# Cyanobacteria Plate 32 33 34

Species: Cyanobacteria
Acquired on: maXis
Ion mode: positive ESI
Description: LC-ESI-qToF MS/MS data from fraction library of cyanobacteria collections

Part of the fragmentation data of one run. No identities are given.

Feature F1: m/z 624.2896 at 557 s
622.0262:999 624.2868:499 545.2510:325 540.0047:198 546.2567:163 605.2756:139 573.2504:135 475.9950:130 547.2598:121 503.2517:92 606.2833:92 147.1027:80 574.2572:79 486.2133:74

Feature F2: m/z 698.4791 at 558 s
696.6480:999 282.2809:552 679.6432:320 678.6385:271 117.0909:243 300.2908:204 233.1737:177 264.2682:175 621.4147:161 301.2922:146 447.2917:141 205.1462:138 265.2506:138 666.4505:131

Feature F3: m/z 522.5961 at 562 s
522.5971:999 172.0985:78

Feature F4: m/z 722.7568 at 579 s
447.2930:999 161.1173:912 607.4019:871 117.0911:691 233.1744:674 175.1328:670 593.3867:579 433.2747:577 549.3611:562 491.3191:547 665.4467:542 621.4174:525 679.4583:487 173.1169:485

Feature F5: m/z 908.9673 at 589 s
908.9703:999 175.1328:734 907.3166:646 173.1177:606 117.0917:533 723.4874:509 621.4155:495 906.9843:440 563.3767:431 839.5676:422 549.3583:416 679.4597:409 115.0749:406 233.1736:389

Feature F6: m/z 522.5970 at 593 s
522.5982:999 270.3159:76

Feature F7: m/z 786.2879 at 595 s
786.2873:999 175.1332:841 665.4473:720 607.4058:698 117.0913:663 161.1170:635 115.0753:628 651.4308:608 709.4695:587 307.2261:571 784.5460:560 637.4106:534 433.2754:523 780.7819:519

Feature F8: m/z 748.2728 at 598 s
117.0904:999 607.4023:900 709.4688:714 175.1319:683 665.4419:678 651.4305:620 549.3618:608 115.0752:604 173.1167:510 748.2727:509 723.4847:505 621.4177:488 389.2528:474 491.3209:465

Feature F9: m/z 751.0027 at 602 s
751.0046:999 549.3612:463 563.3710:413 491.3181:411 593.3868:383 723.4861:348 709.4709:338 607.4022:337 505.3339:327 447.2944:314 665.4435:300 175.1339:278 433.2748:275 749.2641:264

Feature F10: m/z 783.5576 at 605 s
593.3847:999 117.0910:956 175.1334:946 607.4002:943 665.4453:862 651.4315:848 549.3633:838 115.0755:825 781.5303:804 723.4865:794 535.3420:746 447.2899:732 767.5070:678 709.4756:622

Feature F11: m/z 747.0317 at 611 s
665.4443:999 549.3595:929 651.4273:864 709.4720:800 621.4194:735 723.4875:699 607.4023:681 491.3190:664 505.3337:635 447.2912:608 389.2525:519 173.1174:518 175.1323:475 744.0146:474

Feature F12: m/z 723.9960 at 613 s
175.1321:999 117.0910:908 679.4551:875 665.4446:839 723.9996:821 549.3601:792 505.3344:758 447.2932:754 491.3203:726 607.4017:725 563.3754:720 709.4677:599 115.0739:557 161.1196:552

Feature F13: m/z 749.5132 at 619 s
749.5163:999 607.4025:457 447.2935:444 665.4432:392 549.3633:381 723.4848:380 117.0913:336 563.3740:334 491.3182:330 593.3873:318 709.4736:311 115.0757:274 621.4201:269 505.3337:261

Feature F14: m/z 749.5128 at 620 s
749.5118:999 549.3640:557 607.4027:502 665.4453:445 709.4683:420 117.0918:416 651.4299:413 115.0763:393 433.2788:392 389.2504:370 175.1326:351 505.3354:350 723.4839:343 563.3751:334

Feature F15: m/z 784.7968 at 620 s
784.7990:999 665.4448:985 549.3633:748 781.5322:681 709.4659:635 607.4035:613 117.0904:612 593.3862:599 781.7786:589 505.3362:587 175.1329:579 651.4227:565 535.3436:559 579.3704:551

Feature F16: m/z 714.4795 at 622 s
714.4782:999 607.4037:389 665.4468:343 505.3344:337 549.3605:317 621.4173:310 175.1338:300 447.2887:284 563.3766:244 712.7371:237 679.4623:221 709.4742:220 491.3207:214 431.2751:210

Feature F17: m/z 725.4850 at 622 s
725.4901:999 549.3596:400 389.2507:389 665.4474:366 563.3735:351 719.7299:342 433.2790:326 161.1184:323 233.1736:307 607.4030:299 505.3369:270 175.1333:257 622.4155:247 491.3152:236

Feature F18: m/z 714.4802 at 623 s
714.4796:999 549.3604:410 607.4022:380 563.3752:367 505.3353:282 709.4750:255 665.4449:247 491.3185:245 447.2924:242 433.2788:234 175.1327:233 679.4598:205 233.1741:205 651.4282:191

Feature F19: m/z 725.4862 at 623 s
725.4886:999 117.0907:573 563.3788:500 665.4440:498 175.1317:484 491.3189:480 607.3977:462 679.4635:430 505.3396:394 651.4272:377 233.1729:371 549.3607:354 621.4171:350 564.3757:337

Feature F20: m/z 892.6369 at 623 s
117.0911:999 892.6405:938 175.1333:932 563.3760:912 679.4592:766 665.4437:703 233.1742:681 723.4863:656 549.3611:649 607.4033:593 447.2964:539 781.5266:508 157.1038:497 505.3376:488

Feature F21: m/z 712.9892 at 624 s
505.3338:999 549.3622:952 665.4455:938 607.4041:912 679.4603:736 563.3756:720 712.9902:682 389.2521:654 608.4020:637 117.0907:628 447.2940:611 709.4734:598 491.3205:579 651.4274:523

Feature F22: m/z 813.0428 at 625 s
813.0424:999 810.5734:433 811.3015:371 709.4703:314 593.3857:297 723.4789:255 607.4007:236 810.8184:214 117.0926:212 549.3609:198 651.4277:185 173.1182:179 810.3131:179 175.1340:176

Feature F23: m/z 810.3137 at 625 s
810.3110:999 709.4701:986 161.1171:665 767.5076:617 665.4438:614 175.1333:579 593.3851:561 753.5009:533 491.3174:520 549.3588:448 117.0903:424 389.2448:412 651.4276:407 607.4020:403

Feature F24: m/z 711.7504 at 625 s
665.4429:999 117.0913:971 607.4001:849 505.3372:819 447.2922:802 491.3172:777 563.3759:763 549.3607:748 175.1318:662 621.4178:586 115.0751:529 709.4746:523 173.1158:513 233.1767:499

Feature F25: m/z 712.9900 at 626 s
549.3608:999 665.4460:859 607.3985:835 505.3316:768 709.4708:619 491.3176:616 651.4272:604 712.9888:586 447.2931:569 621.4187:535 244.1658:508 233.1741:490 117.0921:474 563.3756:471

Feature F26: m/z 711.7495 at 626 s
505.3350:999 549.3614:872 607.4050:838 665.4421:786 709.4722:774 679.4585:706 563.3767:663 621.4189:623 491.3188:622 651.4270:543 447.2925:534 233.1738:500 175.1327:491 115.0758:481

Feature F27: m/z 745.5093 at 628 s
665.4441:999 549.3594:898 607.4006:774 491.3191:760 175.1327:706 173.1170:640 117.0906:585 233.1738:569 593.3871:564 709.4719:537 723.4846:527 621.4188:523 161.1184:486 563.3793:475

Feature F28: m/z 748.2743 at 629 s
607.4013:999 651.4272:987 748.2756:920 549.3602:871 117.0921:836 723.4870:742 709.4698:739 491.3208:738 665.4437:698 447.2934:694 505.3338:669 745.2576:570 745.5056:559 621.4160:539

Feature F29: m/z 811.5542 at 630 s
811.5518:999 549.3613:547 651.4280:456 665.4455:431 607.4054:421 753.4970:382 161.1177:366 103.0755:364 175.1332:364 115.0760:360 767.5130:354 117.0910:315 173.1188:315 447.2936:308

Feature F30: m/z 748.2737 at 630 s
549.3647:999 607.4046:868 709.4691:693 665.4451:656 723.4835:622 491.3170:582 563.3773:577 748.2766:574 117.0911:566 161.1188:541 651.4280:534 505.3355:530 621.4185:529 433.2780:477

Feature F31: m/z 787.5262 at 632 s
787.5287:999 785.7884:367 607.4063:287 549.3572:260 784.7957:258 161.1175:252 709.4645:247 695.4540:230 785.0473:224 753.4996:210 723.4905:189 593.3855:187 103.0741:173 563.3748:167

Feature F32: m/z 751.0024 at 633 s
751.0029:999 749.2605:336 665.4400:230 607.4047:194 723.4891:154 433.2800:152 748.5264:149 621.4190:145 563.3763:143 491.3169:131 549.3590:131 748.7687:129 709.4701:126 651.4276:123

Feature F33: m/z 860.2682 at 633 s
860.2692:999 563.3724:558 447.2927:542 117.0912:510 505.3363:477 175.1325:465 389.2508:440 858.6134:421 115.0750:373 858.2830:352 679.4570:347 173.1155:346 854.5817:325 723.4825:321

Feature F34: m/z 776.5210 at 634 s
776.5217:999 774.7798:492 665.4441:379 767.5096:354 651.4267:350 773.7858:341 175.1313:315 549.3606:299 607.4055:293 593.3890:278 723.4839:278 621.4199:260 709.4725:254 491.3170:244

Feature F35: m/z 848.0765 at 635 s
848.0782:999 175.1343:951 117.0911:563 115.0761:516 179.1148:489 505.3342:461 157.1229:450 219.1600:444 161.1185:420 447.2957:399 637.4139:399 812.5404:387 150.0947:383 621.4142:372

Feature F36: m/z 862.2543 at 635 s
862.2542:999 860.5999:560 859.9382:444 860.2726:430 505.3369:307 621.4186:292 858.6201:266 563.3772:253 117.0912:246 233.1749:245 389.2486:229 795.5425:218 679.4588:208 737.4996:205

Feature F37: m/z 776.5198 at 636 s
776.5206:999 774.0413:384 774.7811:339 665.4427:331 491.3206:331 709.4689:290 607.4008:282 549.3605:242 773.7848:228 505.3347:226 774.2902:223 651.4268:204 563.3768:198 723.4813:190

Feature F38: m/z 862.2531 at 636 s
862.2529:999 117.0908:514 860.2693:490 860.6046:482 447.2898:426 859.9403:400 175.1340:354 723.4828:343 563.3736:323 858.6178:323 621.4180:299 389.2525:294 505.3329:289 99.0797:263

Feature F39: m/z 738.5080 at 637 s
738.5079:999 665.4468:738 607.4019:600 175.1326:593 621.4156:569 491.3217:555 117.0899:540 505.3346:524 549.3608:444 593.3868:432 723.4822:394 389.2487:378 651.4258:376 709.4644:369

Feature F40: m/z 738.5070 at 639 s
738.5075:999 607.4032:870 505.3340:694 665.4459:618 117.0908:601 175.1328:569 709.4706:559 736.2401:525 433.2775:523 621.4198:502 563.3751:498 447.2915:480 651.4305:469 161.1177:468

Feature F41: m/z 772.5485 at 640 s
549.3602:999 607.3994:855 709.4680:796 665.4471:793 767.5117:737 491.3184:712 175.1323:698 651.4301:669 117.0914:644 723.4904:639 115.0752:579 161.1188:575 593.3885:573 424.2720:566

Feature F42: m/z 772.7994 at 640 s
767.5112:999 651.4287:985 549.3606:878 607.4020:863 665.4429:852 709.4691:828 175.1336:697 491.3202:695 505.3343:693 723.4844:631 117.0908:599 593.3880:577 447.2916:545 433.2786:536

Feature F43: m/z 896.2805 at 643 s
896.2810:999 894.2959:739 894.6292:714 893.9587:532 447.2913:317 679.4600:300 117.0915:249 621.4189:249 892.9725:247 563.3754:235 505.3389:213 175.1338:198 233.1762:193 665.4454:182

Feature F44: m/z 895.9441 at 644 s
895.9459:999 893.9591:344 894.2877:342 117.0915:194 447.2928:183 563.3767:182 175.1344:179 505.3365:171 621.4181:163 389.2513:156 607.3997:154 723.4831:154 679.4608:148 665.4428:136

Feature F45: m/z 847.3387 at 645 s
175.1340:999 117.0911:909 147.1009:870 845.5940:594 845.3394:583 549.3592:565 375.2361:550 161.1168:529 709.4661:523 767.5114:516 811.5292:470 781.5328:446 505.3382:437 563.3737:418

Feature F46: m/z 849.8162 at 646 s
849.8239:999 593.3828:786 848.0791:729 847.8293:690 846.5918:635 607.4051:630 847.2422:623 811.5366:582 175.1340:578 447.2925:573 723.4844:566 847.5769:529 117.0914:527 709.4719:481

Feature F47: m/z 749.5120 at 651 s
749.5128:999 723.4835:424 621.4177:417 491.3206:410 665.4429:406 549.3638:398 505.3356:376 563.3773:349 679.4573:332 607.4018:320 115.0764:309 651.4287:304 161.1165:271 709.4687:271

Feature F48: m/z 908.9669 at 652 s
117.0907:999 908.9733:849 907.3079:692 621.4171:551 679.4578:524 665.4457:509 175.1314:487 115.0770:461 723.4879:389 781.5230:363 607.3998:334 491.3112:333 233.1728:309 505.3330:309

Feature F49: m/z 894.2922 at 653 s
894.2939:999 117.0913:410 621.4158:398 892.6395:385 563.3760:337 679.4632:335 737.5024:326 175.1335:311 505.3366:310 665.4420:279 723.4855:269 447.2978:242 892.3026:228 549.3625:227

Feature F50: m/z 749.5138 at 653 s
749.5118:999 651.4286:488 549.3588:480 665.4419:458 747.5020:425 723.4825:391 491.3195:372 433.2815:364 389.2506:357 505.3358:354 563.3753:340 593.3897:340 621.4187:334 745.2565:333

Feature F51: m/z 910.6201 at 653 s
910.6243:999 908.9670:759 908.6309:389 175.1344:323 233.1742:290 117.0926:276 907.3273:238 549.3620:235 491.3210:232 115.0768:228 161.1177:207 665.4395:201 723.4904:178 907.6442:175

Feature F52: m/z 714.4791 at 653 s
714.4807:999 607.4025:253 679.4620:242 549.3583:230 117.0904:228 447.2940:223 491.3211:220 665.4429:218 563.3754:204 505.3352:204 433.2780:204 621.4187:184 712.7411:146 651.4255:142

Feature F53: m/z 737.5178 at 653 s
665.4442:999 607.4048:957 117.0919:934 621.4171:849 563.3776:740 549.3614:735 505.3345:696 666.4432:695 491.3171:687 175.1339:653 723.4857:650 737.5127:629 389.2543:621 447.2935:575

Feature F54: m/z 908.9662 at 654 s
908.9690:999 117.0924:525 175.1314:491 505.3315:450 563.3690:420 665.4398:405 549.3576:384 161.1182:331 737.5031:331 907.3088:309 115.0782:307 173.1160:307 233.1764:297 621.4188:294

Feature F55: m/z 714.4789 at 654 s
714.4805:999 665.4442:224 563.3764:213 621.4195:194 505.3366:180 549.3605:150 607.4044:136 117.0915:136 233.1721:128 679.4586:122 709.4705:121 491.3146:120 389.2498:119 175.1319:113

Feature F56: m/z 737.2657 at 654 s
665.4456:999 505.3330:964 491.3198:907 607.4048:884 447.2932:784 433.2745:741 549.3607:739 621.4187:735 563.3743:732 723.4843:728 593.3855:659 679.4562:632 175.1334:619 651.4285:578

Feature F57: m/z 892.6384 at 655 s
892.6403:999 447.2949:914 117.0922:820 621.4186:794 175.1317:736 505.3342:727 563.3779:693 607.4044:606 665.4419:576 157.1030:551 115.0746:549 737.5036:546 795.5421:523 781.5236:495

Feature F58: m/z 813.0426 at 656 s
813.0453:999 811.3054:399 810.3154:319 505.3323:226 665.4422:221 810.5674:220 433.2755:212 491.3175:206 117.0910:202 607.4034:196 753.4961:194 651.4292:187 549.3605:171 811.0687:168

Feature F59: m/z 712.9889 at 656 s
621.4155:999 712.9889:943 505.3317:692 447.2943:646 665.4439:600 607.3992:593 679.4584:559 117.0901:550 535.3470:543 651.4291:513 563.3771:462 173.1154:457 175.1336:455 491.3188:451

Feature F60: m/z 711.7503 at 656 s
665.4415:999 607.4022:767 563.3773:729 679.4621:703 709.4732:698 447.2928:643 505.3360:624 389.2529:600 549.3618:600 711.7488:576 175.1328:559 621.4181:503 619.4012:473 233.1743:461

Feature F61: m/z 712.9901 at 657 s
505.3355:999 563.3786:838 549.3613:836 665.4416:827 712.9920:799 607.4044:778 621.4174:701 447.2914:659 491.3199:632 679.4595:619 433.2780:583 117.0910:566 389.2524:559 651.4277:493

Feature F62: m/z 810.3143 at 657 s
810.3178:999 665.4464:550 753.4976:461 651.4292:412 723.4861:409 115.0745:405 806.3102:401 709.4736:381 621.4179:368 117.0910:339 491.3140:331 781.5229:331 806.5540:307 607.4008:302

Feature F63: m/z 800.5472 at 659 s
800.5485:999 607.4056:471 665.4423:448 117.0911:433 549.3588:429 491.3188:386 161.1181:378 767.5130:350 115.0758:310 175.1330:302 709.4749:271 798.2805:268 593.3906:268 219.1597:264

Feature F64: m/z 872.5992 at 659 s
175.1322:999 117.0909:945 593.2723:783 161.1171:724 563.3842:718 205.1437:690 709.4690:631 869.5886:599 103.0743:577 869.9423:553 491.3147:515 592.2655:508 621.4153:506 549.3606:500

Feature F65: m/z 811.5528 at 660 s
811.5496:999 117.0904:289 549.3549:288 767.5114:247 665.4426:246 607.3997:245 709.4716:242 679.4544:199 504.3226:194 491.3204:189 753.4939:188 173.1178:184 723.4854:176 389.2484:172

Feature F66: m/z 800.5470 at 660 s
800.5482:999 665.4417:484 161.1156:466 651.4277:463 115.0747:398 549.3596:381 491.3165:353 767.5077:344 709.4711:333 753.5026:315 607.4066:308 175.1323:292 173.1160:280 798.7828:270

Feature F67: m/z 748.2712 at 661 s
607.3983:999 665.4439:843 117.0919:797 549.3566:715 723.4879:653 433.2794:630 491.3167:620 447.2941:617 679.4553:611 505.3349:590 621.4156:570 748.2728:556 651.4284:495 709.4673:495

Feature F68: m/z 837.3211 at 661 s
837.3182:999 835.8206:768 709.4638:516 505.3347:488 767.5126:458 665.4473:422 593.3882:417 607.4031:411 103.0759:409 161.1170:393 115.0743:391 835.5823:391 753.4916:389 637.4104:364

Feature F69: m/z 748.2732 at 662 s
621.4098:999 665.4442:839 607.3981:655 505.3322:602 709.4708:514 117.0912:508 173.1167:501 563.3751:494 745.5169:486 175.1327:460 651.4243:460 723.4871:444 186.1240:442 231.1599:434

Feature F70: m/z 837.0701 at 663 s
837.0731:999 709.4734:432 651.4254:326 147.1015:307 607.4028:296 477.3031:272 665.4435:269 593.3881:256 825.5590:249 723.4855:239 753.4915:239 115.0748:234 834.8043:233 549.3582:215

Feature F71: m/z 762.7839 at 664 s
762.7834:999 549.3617:997 665.4456:988 723.4884:867 505.3335:865 593.3862:863 709.4688:842 760.5169:833 651.4305:811 175.1313:707 666.4474:706 433.2766:688 607.4042:682 103.0764:670

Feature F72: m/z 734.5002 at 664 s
665.4448:999 563.3755:604 173.1174:588 549.3627:577 723.4886:540 505.3327:538 607.4036:506 175.1329:489 621.4197:487 709.4751:480 117.0909:443 491.3178:442 389.2513:417 651.4284:391

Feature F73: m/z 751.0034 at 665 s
751.0036:999 505.3336:274 447.2939:243 607.4034:238 233.1736:210 605.3893:198 175.1329:185 665.4432:173 749.2669:168 651.4299:167 723.4854:162 679.4641:155 709.4722:146 593.3857:141

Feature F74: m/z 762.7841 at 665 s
723.4868:999 491.3188:901 651.4268:863 549.3602:751 709.4704:735 665.4413:688 505.3365:687 607.4063:635 161.1188:538 433.2756:532 762.7902:500 666.4455:496 724.4940:483 175.1330:455

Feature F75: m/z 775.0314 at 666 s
775.0320:999 549.3624:397 665.4448:391 651.4293:341 767.5142:335 709.4720:334 607.4031:333 593.3900:291 621.4200:274 723.4858:272 535.3500:260 491.3217:258 505.3354:240 161.1181:228

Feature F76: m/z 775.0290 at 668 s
775.0302:999 665.4417:248 549.3597:226 651.4288:220 607.4030:212 723.4878:202 709.4716:173 563.3763:163 666.4451:163 770.7749:160 505.3356:160 491.3187:145 593.3867:144 175.1335:137

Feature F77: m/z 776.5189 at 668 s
776.5197:999 774.7780:306 607.4007:159 723.4878:154 774.0397:137 771.0223:125 767.5151:124 665.4424:117 563.3751:103 593.3854:95 175.1313:93 549.3638:89 774.5381:88 491.3177:85

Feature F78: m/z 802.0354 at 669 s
802.0341:999 800.2981:473 799.3032:309 651.4266:183 607.4000:177 665.4407:172 709.4681:159 173.1160:159 767.5094:157 799.5623:155 549.3597:149 447.2924:124 593.3918:123 799.0560:115

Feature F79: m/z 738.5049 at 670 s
738.5049:999 665.4435:547 607.4014:528 723.4830:373 447.2932:370 433.2766:340 549.3622:331 709.4675:313 505.3360:307 734.7477:296 491.3194:282 563.3772:277 593.3865:271 117.0928:259

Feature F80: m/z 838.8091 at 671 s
838.8108:999 837.0665:727 836.8168:599 549.3577:295 836.3309:279 607.3981:261 811.5313:259 835.8235:245 117.0901:243 637.4117:241 555.3538:231 709.4684:222 665.4374:219 161.1183:213

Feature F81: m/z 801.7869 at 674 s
801.7881:999 799.3076:223 799.5606:171 665.4458:163 709.4699:137 799.8134:125 651.4331:124 117.0904:119 175.1327:115 723.4941:114 593.3878:113 491.3142:112 549.3635:110 607.4028:110

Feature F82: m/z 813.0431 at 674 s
813.0442:999 811.3037:292 810.5730:280 810.3062:202 621.4195:158 665.4415:143 175.1323:140 549.3622:138 563.3789:136 505.3365:136 807.3136:135 161.1172:120 389.2528:114 607.4087:114

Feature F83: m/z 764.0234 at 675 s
764.0221:999 607.4005:405 665.4456:344 761.7509:323 491.3188:314 723.4865:292 759.7676:270 593.3944:262 709.4636:250 447.2924:238 563.3760:221 762.0147:220 762.2637:215 549.3589:206

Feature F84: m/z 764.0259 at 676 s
764.0262:999 665.4476:576 607.4035:569 549.3637:562 651.4323:558 723.4883:515 761.5086:470 563.3771:462 621.4161:417 762.0109:408 759.7714:399 593.3891:390 447.2944:371 117.0926:364

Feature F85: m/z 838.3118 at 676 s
838.3130:999 836.0811:259 117.0917:140 179.1151:132 607.4028:132 665.4457:129 549.3621:128 433.2785:128 836.5779:126 801.7867:125 835.8300:125 389.2523:116 175.1329:116 593.3859:116

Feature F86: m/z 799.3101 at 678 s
799.3102:999 607.4044:799 665.4435:793 767.5145:674 549.3623:663 593.3919:656 651.4322:590 563.3760:544 117.0915:506 535.3459:493 724.4886:493 723.4884:489 709.4724:474 621.4205:465

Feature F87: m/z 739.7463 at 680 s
739.7480:999 563.3759:107 665.4437:103 621.4199:93 447.2940:93 505.3321:87 549.3629:82 737.5113:81 607.4019:76 734.5034:74 491.3228:73 651.4295:71 737.2778:70 723.4891:67

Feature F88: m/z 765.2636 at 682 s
765.2636:999 549.3607:142 762.7824:142 651.4278:123 607.4020:119 505.3340:116 665.4467:113 709.4743:110 491.3186:99 447.2914:99 666.4444:99 563.3787:92 433.2750:90 723.4835:89

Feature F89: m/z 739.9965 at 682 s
739.9974:999 738.2546:233 665.4440:138 607.4039:135 734.2481:126 549.3594:125 737.5077:123 734.5020:101 563.3751:91 117.0911:77 447.2955:77 608.4097:75 505.3342:75 491.3214:75

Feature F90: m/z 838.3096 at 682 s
838.3129:999 835.8325:211 651.4288:188 836.3268:181 607.3972:170 665.4474:170 825.5558:167 593.3843:165 835.5751:158 491.3189:154 161.1169:141 801.7933:130 836.0851:129 535.3431:119

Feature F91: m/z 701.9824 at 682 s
665.4424:999 563.3752:972 447.2944:710 549.3588:662 175.1335:607 679.4592:605 607.4014:581 701.9801:573 505.3359:554 389.2530:540 621.4185:529 622.4203:529 699.4570:475 491.3176:456
